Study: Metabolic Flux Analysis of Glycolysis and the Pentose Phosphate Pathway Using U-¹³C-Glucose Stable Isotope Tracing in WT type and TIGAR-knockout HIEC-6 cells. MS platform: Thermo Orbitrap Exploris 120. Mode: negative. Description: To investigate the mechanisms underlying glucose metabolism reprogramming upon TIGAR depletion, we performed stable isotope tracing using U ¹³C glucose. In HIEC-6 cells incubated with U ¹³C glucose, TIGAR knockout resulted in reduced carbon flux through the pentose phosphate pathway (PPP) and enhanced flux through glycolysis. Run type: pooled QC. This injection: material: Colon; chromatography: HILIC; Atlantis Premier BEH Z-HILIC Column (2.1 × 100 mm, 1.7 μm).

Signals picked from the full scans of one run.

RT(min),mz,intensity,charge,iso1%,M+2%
2.45,450.1209,2.3e5,-,-,-
2.45,382.0221,2.3e5,-,-,-
2.45,531.1973,2.0e5,1,43,-
2.45,460.1235,1.9e5,1,24,-
2.45,267.9487,1.7e5,-,-,-
2.45,272.0989,1.6e5,-,-,-
2.45,269.1394,1.5e5,-,-,-
2.45,188.0459,1.5e5,-,-,-
2.45,308.0443,1.4e5,-,-,-
2.45,321.0205,1.4e5,-,-,-
2.45,301.0620,1.2e5,-,-,-
2.45,336.1100,1.2e5,-,-,-
2.46,451.1185,1.1e6,1,22,9
2.46,283.1638,1.1e6,1,12,-
2.46,449.1941,1.0e6,1,28,-
2.46,115.9207,7.9e5,-,-,-
2.46,377.1226,6.8e5,-,-,-
2.46,246.0281,5.4e5,-,-,-
2.46,317.1016,5.2e5,1,16,42
2.46,306.0492,3.7e5,-,-,-
2.46,247.0256,3.6e5,-,-,-
2.46,288.0764,3.6e5,1,16,-
2.46,94.9808,3.0e5,-,-,-
2.46,222.9815,2.9e5,-,-,-
2.46,299.1380,2.6e5,-,-,-
2.46,127.8718,2.6e5,-,-,-
2.46,262.9523,2.3e5,-,-,-
2.46,359.1499,1.8e5,-,-,-
2.46,476.1434,1.4e5,-,-,-
2.46,84.9386,1.3e5,-,-,-
2.46,343.1723,1.3e5,-,-,-
2.46,118.9269,1.3e5,-,-,-
2.46,206.0491,5.9e5,-,-,-
2.46,335.9850,5.1e5,1,18,-
2.46,157.0365,3.6e5,-,-,-
2.46,521.1914,3.4e5,-,-,-
2.46,316.8900,2.8e5,-,-,-
2.46,248.0234,2.6e5,-,-,-
2.46,265.1478,2.4e5,-,-,-
2.46,353.0781,2.2e5,-,-,-
2.46,263.9543,1.9e5,-,-,-
2.46,101.9337,1.6e5,-,-,-
2.46,604.1928,1.4e5,1,45,-
2.46,132.9002,1.4e5,-,-,-
2.46,344.0507,1.3e5,-,-,-
2.47,93.0206,1.0e6,-,-,-
2.47,136.8916,9.2e5,-,-,-
2.47,307.0470,8.8e5,-,-,-
2.47,215.0672,5.5e5,-,-,-
2.47,171.0774,5.3e5,1,12,-
2.47,522.1896,4.9e5,1,53,-
2.47,358.0841,3.7e5,1,14,-
2.47,80.0016,2.8e5,-,-,-
2.47,265.0365,2.8e5,-,-,-
2.47,96.0203,2.6e5,-,-,-
2.47,160.0377,2.6e5,-,-,-
2.47,236.9528,2.3e5,-,-,-
2.47,358.9724,2.2e5,-,-,-
2.47,161.0217,2.1e5,-,-,-
2.47,168.0123,2.0e5,-,-,-
2.47,314.9924,1.8e5,-,-,-
2.47,176.8952,1.6e5,-,-,-
2.47,523.1160,1.4e5,-,-,-
2.47,119.0170,1.3e5,-,-,-
2.47,180.0335,1.2e5,-,-,-
2.47,596.1111,1.2e5,-,-,-
2.48,331.9534,6.9e5,1,13,65
2.48,429.1542,5.4e5,1,29,-
2.48,427.0713,4.9e5,1,25,38
2.48,356.1591,4.7e5,1,24,-
2.48,428.9963,4.1e5,1,26,50
2.48,524.1141,3.8e5,1,40,15
2.48,195.9058,3.6e5,-,-,-
2.48,135.8948,2.9e5,-,-,-
2.48,595.1854,2.7e5,1,43,-
2.48,500.0666,2.7e5,1,37,50
2.48,668.1807,1.8e5,1,53,-
2.48,426.0732,1.5e5,-,-,-
2.48,241.0075,1.4e5,-,-,-
2.48,338.9461,1.4e5,-,-,-
2.48,392.0926,1.2e5,-,-,-
2.49,159.0927,5.0e5,-,-,-
2.49,116.0506,5.0e5,-,-,-
2.49,390.0968,3.4e5,-,-,-
2.49,261.0411,3.2e5,-,-,-
2.49,225.0645,3.0e5,1,14,-
2.49,288.0603,2.8e5,-,-,-
2.49,445.1283,2.8e5,-,-,-
2.49,594.1864,1.9e5,-,-,-
2.49,142.0661,1.9e5,-,-,-
2.49,391.0945,1.8e5,-,-,-
2.49,597.1097,1.8e5,1,51,-
2.50,241.0384,2.0e5,-,-,-
2.51,170.8332,8.9e5,-,-,-
2.52,168.8362,6.0e5,-,-,-
2.52,172.8302,4.9e5,-,-,-
2.52,174.8287,2.3e5,-,-,-
2.52,146.8634,2.2e5,-,-,-
2.52,192.8562,2.1e5,-,-,-
2.53,96.0203,1.8e5,-,-,-
